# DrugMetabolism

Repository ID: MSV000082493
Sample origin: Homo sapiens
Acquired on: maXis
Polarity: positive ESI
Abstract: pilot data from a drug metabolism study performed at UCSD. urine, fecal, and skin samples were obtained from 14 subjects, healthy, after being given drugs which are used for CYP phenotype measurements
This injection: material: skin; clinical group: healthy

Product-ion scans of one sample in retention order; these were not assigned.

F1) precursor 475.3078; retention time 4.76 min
473.345|999, 475.307|446

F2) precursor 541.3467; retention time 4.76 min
541.346|999, 89.054|68, 133.082|64, 177.109|60, 539.414|46, 221.137|38, 538.336|32, 539.353|24, 538.850|22, 371.223|20, 530.355|18, 113.127|17, 155.098|15, 188.103|14

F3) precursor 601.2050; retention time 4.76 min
601.204|999, 381.092|57, 479.165|46, 233.078|36, 177.112|28, 583.442|17, 133.083|15, 382.101|15, 480.171|13, 319.222|13, 599.371|12, 415.263|9, 598.385|9, 365.113|8

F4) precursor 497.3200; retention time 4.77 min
497.320|999, 133.083|71, 89.055|67, 177.109|54, 494.314|27, 85.096|25, 495.385|24, 494.816|24, 327.204|18, 155.095|17, 221.139|16, 495.350|15, 486.330|15, 166.087|14

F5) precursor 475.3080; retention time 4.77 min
473.346|999, 475.307|645

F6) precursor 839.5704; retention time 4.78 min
839.570|999, 835.618|12, 837.560|8, 836.614|6

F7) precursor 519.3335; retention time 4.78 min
517.372|999, 519.333|700

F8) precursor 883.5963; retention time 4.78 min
883.595|999, 879.641|13, 880.639|11, 133.082|6

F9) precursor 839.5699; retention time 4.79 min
839.569|999, 835.613|17, 836.618|10

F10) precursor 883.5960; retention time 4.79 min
883.596|999, 879.645|9, 880.649|8, 862.617|5

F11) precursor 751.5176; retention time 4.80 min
751.517|999, 748.567|6

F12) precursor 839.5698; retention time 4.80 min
839.569|999, 835.618|15, 836.620|8

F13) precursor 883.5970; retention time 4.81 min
883.596|999, 879.647|16, 880.634|10, 881.653|6

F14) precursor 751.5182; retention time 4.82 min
751.518|999, 747.569|5

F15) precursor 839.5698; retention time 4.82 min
839.570|999, 835.621|12, 836.627|7

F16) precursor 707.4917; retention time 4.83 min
707.491|999, 704.542|5

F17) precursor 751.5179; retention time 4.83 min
751.518|999, 748.565|7

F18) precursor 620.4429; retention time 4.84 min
620.443|999, 540.006|34, 558.012|20, 477.988|15

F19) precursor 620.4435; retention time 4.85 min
620.443|999, 540.007|36

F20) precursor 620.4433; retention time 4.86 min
620.443|999, 540.004|22

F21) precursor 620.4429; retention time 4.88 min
620.443|999, 540.005|24

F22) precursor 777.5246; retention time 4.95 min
445.234|999, 355.282|842, 446.237|263, 356.284|180, 357.291|41

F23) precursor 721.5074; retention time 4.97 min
721.506|999, 425.211|14, 719.412|10, 719.455|9, 355.287|8, 719.484|8, 718.551|8, 703.474|7, 385.182|7, 339.169|7, 719.556|7, 397.288|5, 391.283|5, 138.052|5

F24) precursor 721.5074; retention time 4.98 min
721.507|999, 718.553|14, 719.477|10, 717.556|8, 355.272|7

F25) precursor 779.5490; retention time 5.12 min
779.555|999, 776.602|42, 451.272|41, 777.542|36, 777.480|34, 356.282|33, 337.090|29, 427.214|29, 438.317|28, 398.236|26, 89.054|24, 775.496|24, 355.292|24, 452.284|24

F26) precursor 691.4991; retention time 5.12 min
691.494|999, 337.106|89, 451.270|68, 338.107|55, 689.444|34, 365.137|31, 689.401|30, 688.467|29, 689.484|29, 365.271|25, 397.219|23, 347.258|22, 355.286|22, 602.035|22

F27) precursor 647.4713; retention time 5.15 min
647.469|999, 337.104|394, 645.448|52, 338.107|52, 645.392|36, 351.217|26, 395.375|23, 644.470|18, 217.100|15, 236.950|15, 645.494|13

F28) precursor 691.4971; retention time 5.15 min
691.495|999, 689.447|40, 365.268|30, 365.138|29, 688.508|21, 219.120|20, 337.102|20, 493.411|16, 338.095|15, 511.416|15, 298.150|15, 688.425|14, 687.932|14, 360.240|13

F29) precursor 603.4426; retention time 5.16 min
603.443|999, 601.365|45, 600.416|28, 601.409|24, 327.165|21, 600.931|15, 365.137|15, 483.353|13, 129.082|12, 562.358|12, 349.239|11, 552.650|11, 601.599|11, 254.141|10

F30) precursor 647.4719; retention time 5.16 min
647.469|999, 337.104|530, 644.439|55, 645.462|45, 338.108|41, 645.395|32, 644.036|21

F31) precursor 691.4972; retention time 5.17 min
691.499|999, 689.459|90, 365.135|56, 365.268|35, 338.103|27, 689.392|26, 337.103|23, 688.544|23, 487.303|20, 257.164|19, 511.402|19, 687.667|18, 272.923|17, 445.256|16

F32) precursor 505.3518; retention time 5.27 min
505.348|999, 502.369|94, 503.383|70, 187.149|47, 283.171|42, 503.331|42, 397.136|41, 269.242|37, 95.050|32, 254.235|31, 303.094|30, 225.107|28, 379.136|28, 481.271|28

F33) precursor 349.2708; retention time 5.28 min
349.271|999, 347.255|126, 99.117|44, 177.158|40, 285.015|40, 293.193|40, 333.270|33, 285.221|31, 347.143|30, 133.081|28, 219.101|27, 225.992|27, 329.076|23

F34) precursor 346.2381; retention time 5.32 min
150.053|999, 208.094|634, 132.041|259, 209.098|133, 151.092|130, 164.084|127, 151.050|112, 190.082|103, 163.073|88, 148.072|54, 113.057|51, 97.099|47, 89.052|44, 85.096|37

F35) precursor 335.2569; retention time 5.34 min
335.255|999, 333.326|57, 333.151|52, 149.063|51, 109.106|44, 171.030|44, 175.960|42, 193.097|41, 174.989|37, 240.262|37, 311.889|37, 333.364|37, 276.875|34, 332.006|34

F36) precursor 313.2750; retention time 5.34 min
149.058|999, 249.217|181, 267.227|144, 311.255|130, 111.113|121, 125.121|107, 109.099|105, 263.244|94, 141.087|91, 175.150|89, 179.145|75, 276.883|75, 95.076|71, 157.098|69

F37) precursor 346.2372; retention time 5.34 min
151.093|999, 208.093|917, 150.054|865, 133.084|515, 346.237|402, 209.097|391, 89.052|360, 235.246|350, 165.110|340, 206.076|299, 255.098|299, 113.097|288, 223.050|288, 253.258|278

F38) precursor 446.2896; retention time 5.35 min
194.043|999, 308.149|672, 176.032|416, 262.145|182, 148.037|153, 195.047|105, 309.154|82, 446.289|71, 146.056|58, 443.334|55, 164.073|51, 444.340|50, 290.139|46, 177.036|34

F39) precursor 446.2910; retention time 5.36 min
194.043|999, 308.148|697, 176.032|183, 309.151|110, 262.143|102, 195.047|82, 148.038|76, 290.137|55, 446.288|46, 146.056|38, 83.080|33, 384.290|32

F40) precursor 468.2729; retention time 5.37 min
468.272|999, 330.131|553, 216.028|187, 331.136|74, 330.089|62, 354.164|54, 395.329|38, 465.805|35, 111.069|34, 193.079|34, 159.097|33, 199.120|32, 281.253|32, 301.254|31

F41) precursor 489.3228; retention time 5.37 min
489.320|999, 487.309|315, 173.081|145, 487.395|102, 486.348|98, 177.118|90, 413.331|71, 143.091|67, 348.171|57, 121.054|55, 245.139|55, 469.363|55, 411.342|53, 185.126|49

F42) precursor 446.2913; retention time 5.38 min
194.044|999, 308.149|562, 176.034|267, 148.037|168, 262.142|126, 146.057|81, 290.142|73, 164.067|61, 446.286|51, 309.155|50, 246.142|50, 228.138|42, 195.050|41, 443.342|33

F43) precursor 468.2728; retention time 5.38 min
468.272|999, 330.131|867, 216.029|301, 451.319|172, 331.129|163, 466.314|150, 354.173|132, 453.323|119, 465.300|119, 423.324|113, 85.094|103, 190.116|103, 294.298|103, 435.322|103

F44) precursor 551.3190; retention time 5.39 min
551.318|999, 478.250|79, 549.299|67, 549.369|37, 549.426|36, 451.276|33, 477.237|31, 548.365|26, 298.331|22, 449.256|21, 114.049|19, 177.114|18, 432.329|18, 251.125|17

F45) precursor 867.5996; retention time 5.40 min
867.600|999, 551.319|317, 552.318|91, 863.591|68, 864.577|57, 865.581|46, 863.544|43, 864.620|41, 864.532|37, 365.140|32, 433.332|32, 588.239|31, 846.639|30, 115.076|28

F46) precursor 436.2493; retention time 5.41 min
298.107|999, 280.096|545, 299.109|149, 281.099|99, 418.367|32

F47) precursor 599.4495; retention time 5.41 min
599.449|999, 597.890|34, 269.128|25, 215.143|24, 285.146|21, 597.383|20, 597.348|19, 388.657|18, 447.298|18, 596.415|17, 394.078|17, 89.057|16, 195.098|16, 564.415|16

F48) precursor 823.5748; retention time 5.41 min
823.573|999, 819.531|59, 820.581|42, 337.105|38, 819.588|37, 821.508|34, 347.248|33, 365.123|23, 788.508|23, 821.560|23, 497.362|22, 175.093|21, 780.134|21, 225.110|19

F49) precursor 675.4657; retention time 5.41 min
675.467|999, 365.136|546, 337.105|343, 347.256|148, 366.135|120, 673.456|106, 348.256|45, 672.396|40, 421.256|26, 383.319|24, 672.482|23, 673.366|23, 672.955|23, 109.062|21

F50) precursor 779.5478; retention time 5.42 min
779.548|999, 776.528|48, 337.107|42, 775.543|23, 777.544|19, 347.260|18, 338.103|18, 463.332|17, 775.604|16, 365.073|14, 468.405|13, 309.218|12, 157.087|12, 737.450|12

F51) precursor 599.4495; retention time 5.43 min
599.448|999, 483.374|96, 597.879|78, 597.363|77, 579.426|54, 597.424|54, 578.320|51, 596.410|50, 261.148|47, 596.463|47, 331.216|44, 574.294|44, 234.179|43, 556.290|41

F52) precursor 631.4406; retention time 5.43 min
631.439|999, 629.459|89, 79.054|26, 628.467|23, 628.370|21, 101.054|21, 577.418|20, 393.282|19, 468.354|17, 249.172|16, 251.200|16, 525.351|16, 533.399|16, 439.370|16

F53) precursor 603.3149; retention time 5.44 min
603.314|999, 600.460|31, 601.432|30, 601.388|25, 523.439|18, 365.136|14, 265.110|13, 483.359|13, 483.390|13, 178.080|11, 186.122|11, 305.184|11, 215.131|10, 291.198|10

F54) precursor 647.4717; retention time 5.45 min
647.471|999, 337.104|180, 645.429|25, 644.492|13, 338.107|12, 644.537|9, 644.591|9, 644.433|7, 342.146|6, 351.215|6, 177.107|6, 644.388|6, 567.391|6

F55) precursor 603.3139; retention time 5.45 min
603.316|999, 483.374|29, 601.444|27, 523.414|21, 186.120|21, 133.090|19, 117.087|19, 600.461|19, 193.142|18, 429.350|16, 601.328|16, 601.381|15, 291.118|14, 523.352|14

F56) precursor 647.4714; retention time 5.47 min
647.469|999, 337.104|358, 338.109|55, 645.443|20, 644.473|17, 108.082|13

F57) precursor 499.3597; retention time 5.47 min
499.362|999, 497.357|263, 496.328|51, 381.281|45, 496.379|37, 495.350|33, 313.274|31, 199.150|27, 309.171|27, 457.330|27, 482.390|24, 251.232|24, 458.325|22, 137.002|21

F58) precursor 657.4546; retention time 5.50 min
657.455|999, 655.437|119, 337.107|87, 283.269|75, 655.380|75, 654.437|73, 354.182|59, 403.770|56, 313.164|54, 642.449|52, 117.076|51, 403.306|51, 372.182|49, 615.633|44

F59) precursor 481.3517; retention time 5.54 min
481.356|999, 479.342|56, 239.169|44, 465.232|34, 124.117|32, 465.421|32, 181.155|31, 417.060|30, 144.063|29, 240.119|29, 229.173|27, 421.242|25, 318.287|23, 204.105|22

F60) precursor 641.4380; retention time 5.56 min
641.442|999, 325.194|163, 639.443|136, 186.124|127, 638.620|123, 467.395|98, 639.922|94, 271.114|92, 327.140|92, 391.311|85, 400.314|83, 162.045|78, 351.716|78, 522.714|78

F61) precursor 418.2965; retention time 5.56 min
138.053|999, 236.128|608, 125.093|328, 120.040|304, 280.151|296, 276.199|234, 218.119|193, 418.294|135, 139.054|110, 262.150|75, 126.099|64, 190.119|50, 219.117|40, 237.131|40

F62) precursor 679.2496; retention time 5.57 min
365.137|999, 337.104|636, 366.138|273, 338.108|102, 367.141|83, 677.461|63

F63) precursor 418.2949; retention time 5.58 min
138.053|999, 236.128|794, 125.093|542, 280.154|404, 120.041|356, 218.117|341, 276.193|223, 418.294|128, 237.127|106, 339.291|106, 281.159|93, 219.118|72, 277.204|66, 262.147|59

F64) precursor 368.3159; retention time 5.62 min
366.143|999, 368.318|634, 326.296|107, 280.263|62, 365.134|59, 327.310|50, 189.164|45, 237.183|42, 366.210|36, 99.041|35, 136.078|35, 152.102|35, 315.309|31

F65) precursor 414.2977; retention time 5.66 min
395.365|999, 396.370|386, 145.097|321, 135.116|279, 276.164|279, 138.050|230, 215.187|230, 256.214|226, 159.113|218, 139.103|177, 297.264|156, 133.085|148, 86.101|127, 187.164|127

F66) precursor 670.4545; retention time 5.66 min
670.455|999, 668.120|483, 667.450|233, 667.784|203, 668.465|167, 215.150|134, 365.139|130, 668.396|130, 667.391|90, 311.228|70, 175.130|63, 665.839|63, 337.261|62, 339.147|56

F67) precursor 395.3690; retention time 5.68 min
395.371|999, 393.357|164, 159.116|145, 337.112|145, 241.194|105, 189.163|99, 215.190|91, 327.303|91, 178.170|89, 213.153|83, 339.259|81, 126.131|78, 233.192|78, 269.155|75

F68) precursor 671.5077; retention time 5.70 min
671.506|999, 669.443|132, 667.781|80, 669.949|76, 668.121|50, 668.793|30, 669.515|29, 668.482|28, 668.438|22, 183.105|21, 175.132|17, 246.140|17, 646.251|17, 669.348|15

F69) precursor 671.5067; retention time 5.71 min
671.506|999, 669.448|157, 669.954|102, 668.126|100, 668.459|56, 667.790|52, 668.527|35, 667.295|20, 669.116|16, 669.318|16, 669.631|14, 507.445|13, 273.180|13, 311.236|13

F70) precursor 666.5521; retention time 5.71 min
145.121|999, 663.468|458, 664.472|306, 495.347|170, 171.017|143, 146.124|131, 551.338|128, 649.534|122, 337.114|119, 344.969|119, 289.217|116, 643.588|116, 217.179|113, 351.174|113

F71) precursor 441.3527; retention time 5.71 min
441.354|999, 438.342|98, 439.300|51, 217.150|50, 286.141|47, 248.133|45, 165.068|39, 426.343|39, 229.000|38, 121.079|33, 339.163|33, 400.285|33, 217.197|32, 220.217|32

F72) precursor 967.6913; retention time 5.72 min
967.689|999, 117.087|33, 965.660|27, 175.133|23, 963.714|20, 137.106|19, 964.730|19, 115.067|17, 262.231|17, 101.091|14, 965.750|13, 146.111|11, 951.264|10, 108.080|9

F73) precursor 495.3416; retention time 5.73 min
495.340|999, 493.336|47, 165.088|39, 137.056|38, 459.326|37, 211.204|34, 131.985|33, 250.259|29, 85.061|28, 417.035|27, 249.117|26, 493.233|26, 336.796|25, 397.268|25

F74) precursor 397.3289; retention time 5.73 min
397.328|999, 395.368|312, 395.318|196, 157.105|139, 83.080|121, 159.971|110, 239.058|101, 262.158|101, 141.086|95, 101.091|92, 172.117|92, 161.159|90, 366.989|90, 395.176|84

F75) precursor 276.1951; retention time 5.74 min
120.041|999, 138.054|604, 83.081|126, 229.075|101, 139.061|92, 120.010|85, 121.042|85, 233.856|79, 171.130|76, 139.145|73, 233.184|57, 125.132|54

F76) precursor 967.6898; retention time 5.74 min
967.692|999, 175.132|85, 965.672|60, 117.087|43, 157.118|32, 965.598|31, 302.199|27, 964.613|26, 411.331|25, 133.101|24, 291.214|23, 337.100|23, 97.061|23, 233.171|23

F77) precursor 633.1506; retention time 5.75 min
633.148|999, 630.465|144, 373.103|138, 629.457|135, 631.422|123, 631.457|92, 117.087|87, 631.497|86, 137.101|82, 223.066|69, 423.296|58, 357.064|57, 337.111|48, 371.097|48

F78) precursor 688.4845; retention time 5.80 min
686.451|999, 686.949|811, 685.432|363, 186.122|337, 679.463|258, 447.293|251, 215.140|235, 244.164|210, 273.189|207, 563.387|194, 157.099|165, 81.024|159, 157.123|153, 302.205|146

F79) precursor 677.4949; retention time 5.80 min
365.136|999, 337.103|526, 366.139|233, 338.107|132, 175.133|81, 367.146|71, 108.082|60, 233.174|48, 157.121|46, 675.480|43, 137.108|38, 117.089|37

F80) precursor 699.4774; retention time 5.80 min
699.475|999, 337.104|174, 117.094|50, 341.324|50, 341.139|49, 446.263|47, 272.155|46, 296.199|46, 407.198|41, 534.452|41, 620.458|41, 693.992|41, 697.650|41, 280.124|40

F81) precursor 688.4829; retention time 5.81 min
686.450|999, 686.953|556, 186.120|478, 685.464|282, 215.145|258, 389.246|246, 175.129|219, 185.114|202, 447.287|165, 177.111|154, 273.190|142, 244.168|138, 157.102|126, 621.414|115

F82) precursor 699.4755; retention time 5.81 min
699.479|999, 337.104|118, 186.123|54, 696.606|53, 585.235|52, 157.119|48, 311.300|48, 409.290|48, 696.480|45, 175.131|43, 679.454|41, 157.103|40, 382.268|39, 495.317|39

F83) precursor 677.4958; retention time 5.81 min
365.137|999, 337.105|485, 366.139|158, 338.111|95, 233.179|50, 117.087|44, 291.216|32, 137.102|31

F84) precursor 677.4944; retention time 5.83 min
365.136|999, 337.106|390, 366.139|210, 338.108|76, 175.131|45, 137.104|31

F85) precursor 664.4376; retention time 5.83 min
664.440|999, 337.105|847, 662.938|656, 662.444|452, 365.136|376, 438.292|376, 117.084|325, 661.431|325, 349.189|306, 409.768|255, 448.309|255, 245.182|242, 115.091|236, 497.337|236

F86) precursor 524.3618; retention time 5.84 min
524.361|999, 522.596|440, 521.378|58, 522.400|37, 521.877|29, 336.194|26, 521.427|26, 299.369|24, 235.088|24, 447.389|24, 241.144|23, 372.220|22, 135.097|21, 237.160|21

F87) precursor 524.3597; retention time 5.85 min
524.360|999, 522.599|364, 521.314|30, 117.089|27, 214.153|25, 202.080|21, 177.160|18, 494.804|18, 147.969|17, 522.423|17, 250.180|16, 277.214|16, 383.312|16, 265.115|15

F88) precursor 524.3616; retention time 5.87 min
524.359|999, 522.597|363, 522.336|38, 521.380|32, 521.265|26, 444.494|25, 481.375|24, 174.155|20, 298.272|20, 347.259|19, 305.073|18, 379.005|18, 83.081|18, 231.190|18

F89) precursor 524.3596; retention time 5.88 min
524.362|999, 522.600|449, 522.557|49, 256.928|38, 115.106|36, 158.125|34, 278.987|34, 521.397|34, 279.094|33, 178.994|32, 267.728|32, 406.410|32, 191.902|29, 273.244|28

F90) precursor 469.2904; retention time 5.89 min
469.293|999, 467.342|148, 125.086|89, 238.134|74, 319.118|71, 392.051|71, 269.051|66, 123.051|64, 260.084|64, 393.377|64, 340.916|61, 391.200|61, 451.418|61, 145.076|59

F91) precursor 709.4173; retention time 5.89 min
365.135|999, 709.415|182, 337.105|166, 707.396|140, 366.145|140, 707.477|90, 707.176|74, 233.175|48, 261.160|45, 191.066|36, 484.840|36, 175.181|34, 245.151|34, 706.590|34
